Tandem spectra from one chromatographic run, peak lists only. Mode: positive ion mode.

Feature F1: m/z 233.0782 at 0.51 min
{"mass": [84.079, 96.131, 100.070, 117.067, 124.073, 125.022, 133.106, 144.068, 146.061, 156.070, 197.013, 197.072, 198.013, 202.060, 207.018, 215.095, 218.071, 233.077],
 "RelativeIntensity": [8, 8, 5, 5, 5, 5, 6, 5, 5, 5, 12, 5, 6, 6, 5, 11, 5, 100]}

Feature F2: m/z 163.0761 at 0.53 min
{"mass": [79.055, 84.961, 91.051, 105.032, 106.035, 119.062, 120.082, 135.064, 137.107, 139.109, 139.976, 146.061, 149.024, 163.075],
 "RelativeIntensity": [8, 7, 8, 44, 8, 8, 6, 6, 8, 8, 16, 8, 9, 100]}

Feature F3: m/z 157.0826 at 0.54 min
{"mass": [74.970, 93.064, 111.066, 115.966, 140.069, 141.086, 144.947, 152.996, 157.082],
 "RelativeIntensity": [6, 6, 6, 6, 6, 6, 7, 7, 100]}

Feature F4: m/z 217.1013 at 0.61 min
{"mass": [83.049, 102.051, 105.031, 130.048, 144.043, 154.086, 165.034, 167.025, 180.019, 180.091, 185.021, 185.911, 189.037, 191.068, 198.046, 204.059, 209.071, 217.103],
 "RelativeIntensity": [4, 4, 11, 4, 3, 5, 4, 5, 5, 3, 4, 6, 4, 6, 5, 4, 7, 100]}

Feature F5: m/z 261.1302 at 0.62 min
{"mass": [98.094, 128.106, 132.100, 133.104, 135.055, 143.108, 171.074, 174.010, 183.069, 200.105, 214.154, 219.074, 226.094, 242.044, 242.152, 243.136, 245.071, 261.129],
 "RelativeIntensity": [13, 9, 12, 8, 10, 10, 10, 8, 10, 8, 12, 10, 9, 8, 13, 15, 18, 100]}

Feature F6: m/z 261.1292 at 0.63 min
{"mass": [95.043, 112.045, 127.006, 132.102, 143.078, 147.043, 157.076, 161.081, 175.120, 182.116, 192.996, 193.084, 216.166, 221.021, 237.073, 242.145, 244.100, 259.162],
 "RelativeIntensity": [73, 51, 53, 76, 78, 56, 60, 58, 76, 67, 67, 87, 53, 71, 100, 56, 64, 58]}

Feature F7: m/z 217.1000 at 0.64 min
{"mass": [81.906, 105.032, 107.084, 119.083, 129.053, 132.088, 132.990, 170.082, 170.966, 173.103, 182.064, 183.069, 191.059, 195.051, 197.017, 199.050, 207.010, 209.074],
 "RelativeIntensity": [31, 69, 36, 39, 51, 35, 31, 43, 33, 36, 31, 71, 64, 78, 39, 39, 33, 100]}

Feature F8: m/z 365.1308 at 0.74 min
{"mass": [110.073, 157.072, 179.008, 186.130, 200.069, 207.078, 214.081, 221.035, 221.097, 231.094, 233.081, 253.056, 264.123, 270.074, 287.686, 319.107, 358.919, 365.134],
 "RelativeIntensity": [4, 3, 3, 5, 3, 4, 5, 3, 3, 4, 13, 3, 4, 3, 5, 4, 5, 100]}

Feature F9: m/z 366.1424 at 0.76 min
{"mass": [147.910, 169.049, 196.995, 233.078, 236.119, 243.093, 250.056, 273.041, 274.122, 275.101, 278.092, 303.144, 304.106, 317.050, 323.005, 349.139, 363.071, 366.141],
 "RelativeIntensity": [10, 9, 9, 52, 10, 9, 13, 14, 15, 8, 12, 10, 11, 12, 9, 9, 9, 100]}

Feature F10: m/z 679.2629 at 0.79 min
{"mass": [163.074, 173.073, 203.093, 235.068, 243.107, 262.085, 331.199, 337.016, 337.107, 338.111, 361.010, 365.135, 366.137, 367.145, 443.511, 475.097, 531.216, 573.070],
 "RelativeIntensity": [2, 2, 3, 4, 3, 2, 3, 2, 64, 8, 3, 100, 12, 3, 5, 3, 2, 2]}

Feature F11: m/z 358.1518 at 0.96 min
{"mass": [105.032, 119.070, 152.044, 158.062, 163.075, 180.063, 183.099, 185.023, 217.081, 218.997, 221.091, 235.061, 263.082, 278.101, 280.101, 339.109, 356.289, 358.148],
 "RelativeIntensity": [12, 5, 6, 6, 100, 5, 5, 6, 16, 5, 5, 4, 7, 5, 4, 5, 7, 6]}

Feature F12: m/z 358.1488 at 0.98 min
{"mass": [162.999, 163.075, 164.078, 173.052, 178.163, 183.102, 199.064, 217.076, 218.078, 223.106, 234.029, 235.082, 245.035, 245.064, 252.070, 263.079, 266.158, 356.286],
 "RelativeIntensity": [7, 100, 17, 7, 6, 7, 16, 9, 7, 7, 6, 7, 8, 20, 7, 11, 6, 7]}

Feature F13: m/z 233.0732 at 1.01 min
{"mass": [105.033, 109.077, 125.096, 126.083, 130.059, 158.060, 158.116, 163.094, 168.136, 170.960, 171.014, 190.985, 197.011, 209.044, 211.032],
 "RelativeIntensity": [100, 31, 30, 29, 31, 25, 25, 32, 24, 20, 25, 37, 18, 38, 26]}

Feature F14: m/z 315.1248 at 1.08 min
{"mass": [105.032, 149.059, 150.061],
 "RelativeIntensity": [11, 100, 11]}

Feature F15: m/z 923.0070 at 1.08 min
{"mass": [245.933, 247.932, 250.912, 299.921, 319.935, 321.929, 433.944, 453.947, 543.959, 545.960, 565.965, 566.954, 657.970, 677.976, 678.976, 789.991, 790.993, 923.013],
 "RelativeIntensity": [5, 18, 8, 5, 16, 6, 8, 8, 6, 5, 20, 5, 6, 46, 7, 58, 9, 100]}

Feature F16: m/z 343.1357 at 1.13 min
{"mass": [105.030, 106.036, 140.038, 163.031, 163.075, 164.081, 165.829, 169.081, 181.085, 183.104, 187.005, 199.049, 208.101, 233.074, 238.996, 240.029, 256.056, 295.061],
 "RelativeIntensity": [33, 10, 3, 4, 100, 26, 3, 4, 5, 10, 3, 5, 3, 4, 3, 4, 3, 3]}

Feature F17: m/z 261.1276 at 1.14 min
{"mass": [84.041, 100.038, 123.076, 148.084, 159.963, 169.054, 173.068, 182.995, 187.097, 191.102, 207.103, 210.990, 215.053, 220.137, 230.110, 233.135, 242.167, 261.130],
 "RelativeIntensity": [5, 4, 5, 6, 5, 5, 5, 6, 5, 5, 6, 9, 5, 5, 5, 5, 7, 100]}

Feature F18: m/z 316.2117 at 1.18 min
{"mass": [105.032, 149.059, 150.062, 316.211],
 "RelativeIntensity": [12, 100, 13, 4]}

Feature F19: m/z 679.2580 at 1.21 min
{"mass": [149.035, 243.077, 302.862, 328.982, 337.106, 338.108, 365.051, 365.136, 366.140, 367.149, 401.117, 436.703, 448.092, 524.092, 549.002, 587.936, 605.190, 610.841],
 "RelativeIntensity": [2, 2, 2, 2, 33, 7, 3, 100, 15, 5, 2, 2, 2, 3, 3, 2, 2, 2]}

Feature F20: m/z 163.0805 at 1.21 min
{"mass": [95.047, 105.006, 105.035, 106.034, 106.992, 117.976, 134.969, 148.054],
 "RelativeIntensity": [11, 11, 100, 10, 18, 9, 19, 13]}

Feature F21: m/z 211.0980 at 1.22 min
{"mass": [86.098, 105.031, 109.098, 111.982, 119.010, 124.044, 136.074, 149.058, 150.061, 158.971, 163.020, 172.954, 175.112, 187.048, 191.083, 198.038, 204.972, 211.096],
 "RelativeIntensity": [4, 29, 6, 5, 4, 4, 3, 100, 13, 4, 4, 5, 4, 3, 4, 5, 4, 9]}

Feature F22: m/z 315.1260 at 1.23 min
{"mass": [105.032, 149.058, 150.062],
 "RelativeIntensity": [12, 100, 14]}

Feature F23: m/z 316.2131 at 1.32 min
{"mass": [102.088, 105.031, 149.059, 150.063, 316.210],
 "RelativeIntensity": [2, 11, 100, 12, 6]}

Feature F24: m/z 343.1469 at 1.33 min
{"mass": [105.032, 106.035, 137.059, 155.088, 156.107, 163.075, 164.080, 181.137, 188.102, 199.027, 220.092, 228.107, 231.055, 259.160, 304.073, 308.016, 318.141, 341.265],
 "RelativeIntensity": [27, 4, 2, 2, 5, 100, 11, 2, 2, 2, 2, 4, 2, 3, 2, 3, 2, 4]}

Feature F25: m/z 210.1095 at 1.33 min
{"mass": [95.047, 105.032, 106.039, 126.966, 128.964, 134.938, 149.034, 149.059, 150.054, 154.092, 160.063, 181.134, 186.965, 193.065, 205.963, 206.980],
 "RelativeIntensity": [13, 87, 6, 6, 5, 5, 8, 100, 4, 4, 7, 6, 6, 4, 9, 4]}

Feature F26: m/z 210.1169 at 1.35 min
{"mass": [105.033, 109.026, 142.983, 148.069, 149.059, 175.092, 193.138, 195.035, 195.051],
 "RelativeIntensity": [44, 8, 5, 5, 100, 5, 10, 4, 5]}

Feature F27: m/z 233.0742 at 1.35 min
{"mass": [105.024, 125.098, 129.096, 136.075, 146.060, 160.993, 163.001, 163.075, 175.080, 178.998, 188.067, 197.009, 205.012, 206.984, 214.070, 215.020, 221.071, 229.022],
 "RelativeIntensity": [27, 28, 35, 30, 43, 70, 43, 36, 43, 34, 35, 43, 43, 32, 36, 100, 35, 42]}

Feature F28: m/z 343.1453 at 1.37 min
{"mass": [95.048, 105.031, 143.987, 144.101, 145.061, 163.074, 164.051, 164.075, 165.062, 171.033, 197.030, 200.101, 250.059, 255.020, 257.016, 277.044, 294.364, 310.238],
 "RelativeIntensity": [3, 11, 3, 3, 2, 100, 2, 11, 3, 2, 5, 3, 3, 2, 2, 2, 2, 3]}

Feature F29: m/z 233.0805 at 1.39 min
{"mass": [105.026, 107.047, 109.064, 161.051, 173.075, 178.973, 188.068, 189.073, 190.083, 197.010, 200.059, 211.022, 233.078],
 "RelativeIntensity": [6, 3, 5, 4, 5, 4, 3, 3, 3, 17, 5, 4, 100]}

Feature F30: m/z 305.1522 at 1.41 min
{"mass": [117.089, 130.080, 135.064, 145.080, 166.946, 181.035, 183.077, 185.081, 215.013, 237.029, 239.168, 241.082, 244.140, 247.287, 273.095, 283.029, 303.142, 305.155],
 "RelativeIntensity": [10, 7, 7, 10, 8, 7, 13, 6, 9, 9, 8, 7, 9, 7, 10, 9, 7, 100]}

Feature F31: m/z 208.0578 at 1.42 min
{"mass": [105.032, 107.087, 121.102, 149.097, 150.097, 154.045, 161.046, 162.054, 163.001, 163.054, 177.047, 178.977, 178.997, 181.036, 183.947, 190.049, 191.038, 195.053],
 "RelativeIntensity": [11, 7, 6, 16, 8, 8, 8, 100, 7, 6, 6, 6, 6, 7, 10, 15, 6, 7]}

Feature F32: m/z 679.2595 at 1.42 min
{"mass": [155.098, 210.905, 240.096, 331.013, 337.105, 338.111, 345.103, 365.037, 365.091, 365.136, 366.137, 367.139, 373.997, 377.950, 396.126, 451.050, 485.042, 576.055],
 "RelativeIntensity": [3, 4, 4, 3, 72, 13, 3, 4, 5, 100, 20, 8, 3, 3, 4, 4, 3, 3]}

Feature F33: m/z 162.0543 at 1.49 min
{"mass": [97.991, 105.030, 116.048, 125.037, 138.005, 138.980, 144.042, 144.066, 144.121, 148.078, 162.053],
 "RelativeIntensity": [6, 33, 9, 10, 7, 8, 14, 6, 7, 9, 100]}

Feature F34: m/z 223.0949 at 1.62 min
{"mass": [97.028, 98.973, 117.057, 132.045, 140.051, 141.960, 144.982, 151.108, 156.982, 160.003, 163.049, 167.079, 205.068, 206.067, 208.052, 223.092],
 "RelativeIntensity": [5, 7, 6, 7, 6, 7, 4, 10, 9, 9, 6, 6, 5, 6, 8, 100]}

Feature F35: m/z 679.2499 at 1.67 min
{"mass": [143.071, 244.097, 303.088, 330.123, 331.049, 337.043, 337.104, 338.103, 339.146, 365.134, 366.096, 366.140, 367.143, 389.051, 397.005, 408.241, 429.105, 536.549],
 "RelativeIntensity": [3, 4, 3, 3, 2, 3, 65, 12, 2, 100, 3, 30, 6, 3, 3, 3, 3, 3]}

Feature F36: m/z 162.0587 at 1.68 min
{"mass": [77.001, 91.044, 102.973, 105.032, 116.046, 133.100, 138.040, 140.059, 144.038, 144.147, 159.026],
 "RelativeIntensity": [29, 20, 30, 100, 42, 18, 29, 15, 36, 32, 24]}

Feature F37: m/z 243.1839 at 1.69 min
{"mass": [79.052, 84.079, 86.094, 93.066, 102.090, 107.082, 122.070, 123.116, 129.001, 170.941, 183.092, 211.052, 216.102, 219.136, 221.026, 226.081, 241.153, 243.181],
 "RelativeIntensity": [8, 11, 9, 8, 24, 8, 12, 18, 9, 8, 9, 10, 9, 8, 12, 8, 12, 100]}

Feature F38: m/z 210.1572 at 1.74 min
{"mass": [91.049, 105.034, 137.022, 139.037, 148.113, 149.060, 150.069, 151.038, 159.972, 160.973, 162.048, 163.058, 164.069, 165.053, 169.047, 186.966, 187.130, 193.134],
 "RelativeIntensity": [8, 55, 7, 7, 5, 100, 13, 5, 5, 10, 8, 14, 6, 5, 6, 9, 10, 24]}

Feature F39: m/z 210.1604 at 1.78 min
{"mass": [92.056, 95.033, 105.032, 123.115, 125.003, 133.106, 149.012, 149.059, 150.061, 164.069, 164.985, 169.121, 172.946, 181.944, 186.050, 192.073, 193.139, 210.158],
 "RelativeIntensity": [6, 6, 35, 5, 5, 8, 5, 100, 12, 5, 7, 5, 5, 5, 8, 16, 10, 8]}

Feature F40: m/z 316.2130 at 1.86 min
{"mass": [102.090, 105.033, 149.059, 150.062, 316.213],
 "RelativeIntensity": [5, 6, 100, 14, 13]}

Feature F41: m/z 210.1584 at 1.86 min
{"mass": [85.064, 95.058, 105.033, 112.085, 123.082, 136.074, 149.060, 149.093, 167.036, 178.998, 180.963, 181.022, 186.098, 193.134, 195.160, 197.053, 204.997, 210.158],
 "RelativeIntensity": [7, 18, 56, 7, 9, 8, 100, 8, 7, 7, 9, 8, 8, 28, 8, 9, 8, 17]}

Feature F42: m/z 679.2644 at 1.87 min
{"mass": [121.065, 143.070, 171.961, 203.090, 279.157, 337.018, 337.106, 338.108, 365.137, 366.140, 367.145, 392.108, 421.089, 470.153, 474.982, 554.299, 562.075, 581.304],
 "RelativeIntensity": [2, 6, 3, 2, 2, 3, 53, 11, 100, 23, 4, 2, 2, 2, 3, 3, 2, 2]}

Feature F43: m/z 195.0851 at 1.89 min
{"mass": [81.072, 89.056, 105.072, 110.072, 113.939, 116.073, 122.998, 127.051, 134.041, 135.045, 138.064, 170.011, 170.955, 173.077, 177.050, 179.100, 188.924, 195.088],
 "RelativeIntensity": [4, 7, 7, 6, 5, 7, 7, 5, 10, 15, 26, 5, 5, 9, 7, 4, 5, 100]}

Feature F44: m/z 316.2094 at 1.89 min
{"mass": [102.090, 105.033, 149.059, 150.063, 316.212],
 "RelativeIntensity": [5, 11, 100, 11, 15]}

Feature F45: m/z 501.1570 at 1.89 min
{"mass": [83.086, 119.039, 143.069, 149.044, 156.068, 171.058, 177.003, 246.902, 251.012, 255.072, 282.097, 328.192, 421.121, 455.307, 464.462, 498.086, 499.150, 501.163],
 "RelativeIntensity": [8, 10, 36, 8, 9, 10, 10, 9, 9, 8, 10, 9, 10, 10, 9, 10, 11, 100]}

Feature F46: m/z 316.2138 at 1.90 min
{"mass": [102.090, 105.032, 123.115, 149.059, 150.061, 197.080, 281.070, 316.211],
 "RelativeIntensity": [8, 8, 3, 100, 11, 2, 3, 17]}

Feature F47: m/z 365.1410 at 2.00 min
{"mass": [121.069, 163.071, 167.086, 168.075, 187.036, 200.102, 225.108, 255.059, 293.015, 299.100, 323.050, 346.164, 347.160, 362.947, 363.034, 363.094, 363.168, 363.196],
 "RelativeIntensity": [46, 41, 38, 41, 43, 39, 45, 74, 57, 45, 38, 66, 100, 39, 41, 77, 54, 55]}

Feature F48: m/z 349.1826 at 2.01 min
{"mass": [123.041, 123.059, 153.056, 154.055, 163.075, 176.111, 185.079, 186.082, 201.060, 233.073, 247.088, 252.091, 274.086, 331.130, 334.129, 347.136, 347.204, 349.182],
 "RelativeIntensity": [4, 3, 5, 5, 9, 4, 19, 6, 3, 3, 3, 3, 4, 6, 4, 4, 6, 100]}

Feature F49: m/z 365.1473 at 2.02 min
{"mass": [116.073, 119.081, 157.048, 167.067, 179.119, 182.084, 227.116, 245.101, 267.060, 275.106, 296.812, 299.096, 302.150, 315.123, 316.066, 329.151, 346.172, 363.161],
 "RelativeIntensity": [58, 76, 60, 86, 52, 78, 56, 80, 68, 70, 56, 80, 66, 72, 54, 60, 70, 100]}

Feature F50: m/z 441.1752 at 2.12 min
{"mass": [108.042, 115.075, 119.000, 123.044, 131.885, 136.074, 144.045, 147.123, 202.041, 227.116, 229.257, 271.056, 277.090, 305.112, 378.111, 424.209, 439.153, 441.175],
 "RelativeIntensity": [6, 6, 5, 5, 8, 7, 7, 6, 6, 5, 6, 6, 11, 6, 6, 6, 13, 100]}

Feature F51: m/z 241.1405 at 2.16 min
{"mass": [84.079, 93.068, 95.047, 115.091, 119.043, 137.096, 159.116, 177.088, 188.067, 196.934, 197.061, 209.108, 217.108, 223.105, 234.063, 238.088, 238.985, 241.142],
 "RelativeIntensity": [12, 7, 6, 6, 6, 6, 8, 9, 7, 9, 8, 8, 10, 7, 8, 7, 10, 100]}

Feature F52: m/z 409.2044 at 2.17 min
{"mass": [83.050, 152.019, 160.992, 208.130, 209.080, 266.085, 293.966, 304.161, 305.019, 313.184, 327.089, 351.212, 390.156, 391.190, 407.142, 407.171, 407.200, 409.201],
 "RelativeIntensity": [8, 10, 10, 8, 12, 15, 8, 10, 11, 8, 11, 8, 8, 18, 10, 11, 9, 100]}

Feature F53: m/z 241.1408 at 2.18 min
{"mass": [99.040, 102.972, 113.061, 119.091, 136.086, 137.022, 139.033, 149.107, 153.070, 164.078, 191.020, 195.119, 214.039, 223.096, 223.126, 223.178, 233.088, 241.143],
 "RelativeIntensity": [10, 7, 8, 8, 8, 7, 6, 6, 6, 7, 6, 7, 7, 12, 8, 6, 7, 100]}

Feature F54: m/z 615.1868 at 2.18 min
{"mass": [179.086, 182.076, 218.989, 258.033, 281.077, 301.070, 305.066, 332.103, 337.103, 338.107, 339.120, 343.185, 441.686, 462.655, 519.880, 584.154, 600.145, 613.231],
 "RelativeIntensity": [5, 5, 5, 7, 6, 16, 8, 6, 100, 32, 7, 5, 5, 5, 7, 5, 5, 6]}

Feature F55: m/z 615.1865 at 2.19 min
{"mass": [135.081, 206.084, 212.134, 227.068, 269.042, 301.035, 301.068, 331.849, 337.034, 337.104, 337.754, 338.108, 339.102, 370.016, 381.097, 411.407, 423.716, 427.002],
 "RelativeIntensity": [3, 3, 3, 4, 3, 4, 12, 4, 3, 100, 3, 21, 7, 3, 3, 3, 3, 3]}

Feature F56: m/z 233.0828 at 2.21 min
{"mass": [79.056, 81.064, 84.044, 97.066, 105.031, 143.049, 158.083, 159.002, 160.989, 172.067, 177.011, 182.058, 197.008, 198.062, 209.032, 209.064, 215.007, 229.953],
 "RelativeIntensity": [31, 31, 30, 42, 52, 47, 34, 31, 40, 43, 40, 45, 41, 31, 34, 100, 49, 34]}

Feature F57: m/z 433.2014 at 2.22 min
{"mass": [123.048, 151.034, 178.089, 201.040, 209.077, 233.002, 233.074, 249.101, 270.071, 274.136, 279.221, 281.121, 301.085, 318.167, 334.133, 415.152, 431.180, 433.204],
 "RelativeIntensity": [5, 4, 6, 5, 10, 6, 11, 4, 5, 5, 5, 5, 5, 5, 6, 6, 9, 100]}

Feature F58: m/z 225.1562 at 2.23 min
{"mass": [81.068, 88.916, 105.033, 149.009, 150.983, 161.096, 162.052, 162.103, 165.087, 167.056, 179.065, 182.941, 193.050, 195.047, 206.082, 207.148, 208.144, 225.159],
 "RelativeIntensity": [4, 4, 11, 5, 5, 4, 4, 4, 4, 5, 4, 5, 6, 4, 4, 25, 9, 100]}

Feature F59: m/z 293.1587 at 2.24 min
{"mass": [107.048, 108.047, 116.070, 147.121, 159.045, 161.093, 178.074, 183.036, 194.085, 208.973, 237.090, 247.066, 253.113, 256.166, 274.099, 277.065, 284.154, 293.161],
 "RelativeIntensity": [15, 11, 12, 43, 11, 9, 12, 8, 9, 8, 11, 9, 10, 10, 15, 10, 13, 100]}

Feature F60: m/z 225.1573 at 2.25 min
{"mass": [83.083, 105.031, 110.061, 123.082, 127.078, 141.961, 147.116, 162.060, 163.023, 178.070, 179.985, 188.102, 194.130, 207.122, 207.149, 208.148, 211.092, 225.159],
 "RelativeIntensity": [4, 3, 5, 9, 5, 4, 3, 6, 3, 4, 4, 3, 4, 6, 31, 9, 3, 100]}

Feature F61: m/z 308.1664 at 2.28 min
{"mass": [112.085, 113.072, 116.069, 124.085, 143.050, 147.123, 158.081, 173.060, 181.043, 189.053, 205.093, 217.044, 236.083, 290.153, 295.094, 296.106, 299.155, 308.166],
 "RelativeIntensity": [5, 7, 4, 4, 4, 9, 5, 5, 4, 9, 5, 8, 5, 5, 18, 4, 6, 100]}

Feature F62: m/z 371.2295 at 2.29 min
{"mass": [87.042, 89.058, 133.085, 134.091, 138.054, 152.065, 167.115, 169.073, 177.111, 180.122, 221.145, 222.083, 291.088, 297.063, 330.096, 355.209, 369.192, 371.226],
 "RelativeIntensity": [9, 86, 100, 16, 7, 11, 7, 9, 31, 8, 11, 10, 7, 9, 8, 10, 11, 96]}

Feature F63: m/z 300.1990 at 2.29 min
{"mass": [123.116, 128.124, 143.094, 144.106, 145.049, 167.119, 178.113, 181.073, 184.081, 193.139, 202.105, 233.036, 245.148, 250.160, 272.166, 297.188, 298.177, 300.202],
 "RelativeIntensity": [16, 16, 30, 13, 15, 13, 15, 12, 13, 87, 15, 15, 43, 22, 15, 20, 35, 100]}

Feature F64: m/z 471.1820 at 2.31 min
{"mass": [127.013, 149.058, 160.057, 179.074, 219.059, 234.078, 259.082, 308.172, 314.118, 369.171, 382.120, 437.188, 455.265, 468.136, 468.169, 469.168, 469.200, 471.179],
 "RelativeIntensity": [7, 8, 6, 6, 8, 11, 8, 6, 8, 6, 12, 7, 7, 8, 11, 10, 12, 100]}

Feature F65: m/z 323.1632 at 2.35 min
{"mass": [81.061, 112.084, 113.069, 124.074, 125.077, 137.058, 138.092, 164.063, 182.080, 192.106, 214.072, 223.116, 251.131, 260.120, 264.955, 288.119, 291.114, 306.129],
 "RelativeIntensity": [5, 5, 5, 100, 7, 9, 10, 4, 6, 7, 4, 4, 5, 5, 5, 9, 6, 7]}

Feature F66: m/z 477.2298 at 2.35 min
{"mass": [99.050, 114.101, 164.067, 181.049, 257.080, 266.142, 267.162, 281.130, 328.048, 337.107, 370.217, 413.038, 459.283, 467.174, 469.571, 475.163, 475.220, 477.231],
 "RelativeIntensity": [2, 2, 4, 2, 4, 2, 2, 2, 2, 7, 2, 2, 2, 2, 3, 2, 14, 100]}

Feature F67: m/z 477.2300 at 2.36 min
{"mass": [122.073, 131.128, 164.066, 182.084, 183.070, 205.054, 216.128, 257.084, 299.083, 307.057, 337.102, 338.110, 416.167, 457.239, 458.201, 475.166, 475.220, 477.232],
 "RelativeIntensity": [1, 2, 1, 1, 1, 2, 2, 2, 2, 2, 4, 2, 2, 2, 3, 3, 14, 100]}

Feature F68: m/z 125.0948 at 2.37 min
{"mass": [79.057, 81.067, 84.955, 97.097, 107.084, 125.095],
 "RelativeIntensity": [6, 5, 21, 6, 19, 100]}

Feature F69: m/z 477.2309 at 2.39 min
{"mass": [105.031, 164.075, 229.155, 239.067, 251.124, 254.121, 258.084, 261.110, 267.155, 299.090, 337.105, 338.102, 441.179, 459.189, 460.177, 474.215, 475.219, 477.230],
 "RelativeIntensity": [1, 1, 1, 1, 1, 1, 1, 1, 1, 2, 2, 1, 1, 1, 1, 1, 13, 100]}

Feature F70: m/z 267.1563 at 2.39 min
{"mass": [84.961, 110.072, 111.043, 124.999, 149.055, 159.091, 187.070, 203.094, 207.045, 213.028, 218.034, 233.139, 242.011, 248.079, 248.117, 251.176, 256.065, 267.153],
 "RelativeIntensity": [6, 7, 8, 7, 5, 8, 6, 6, 7, 7, 8, 10, 6, 6, 6, 8, 10, 100]}

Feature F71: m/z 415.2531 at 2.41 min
{"mass": [89.058, 123.114, 133.085, 159.063, 163.040, 177.113, 178.114, 202.073, 202.105, 203.105, 216.123, 221.135, 283.172, 327.120, 371.230, 413.169, 413.216, 415.249],
 "RelativeIntensity": [57, 16, 71, 14, 7, 30, 11, 7, 23, 7, 100, 7, 9, 7, 8, 8, 9, 52]}

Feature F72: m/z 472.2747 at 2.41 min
{"mass": [87.042, 89.058, 117.053, 133.083, 155.043, 192.039, 240.084, 300.166, 324.966, 335.138, 351.884, 386.115, 395.148, 404.175, 455.209, 455.253, 456.256, 470.196],
 "RelativeIntensity": [14, 29, 11, 20, 12, 11, 12, 19, 12, 16, 14, 13, 20, 13, 12, 100, 47, 12]}

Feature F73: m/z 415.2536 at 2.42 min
{"mass": [89.058, 123.115, 133.084, 145.048, 159.065, 162.074, 177.110, 202.106, 215.135, 216.120, 278.115, 283.178, 341.079, 395.168, 413.122, 413.162, 413.185, 415.256],
 "RelativeIntensity": [67, 37, 93, 36, 11, 9, 30, 75, 11, 40, 9, 10, 10, 9, 10, 10, 13, 100]}

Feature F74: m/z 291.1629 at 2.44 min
{"mass": [107.085, 114.103, 119.074, 123.116, 124.110, 154.026, 157.110, 178.074, 195.098, 202.108, 207.081, 208.079, 235.075, 260.136, 266.082, 278.059, 281.010, 291.164],
 "RelativeIntensity": [8, 11, 6, 8, 15, 14, 13, 10, 6, 7, 7, 8, 8, 6, 7, 10, 6, 100]}

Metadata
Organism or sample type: Homo sapiens
MS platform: maXis
Material: feces
Project: Danone fermentation study
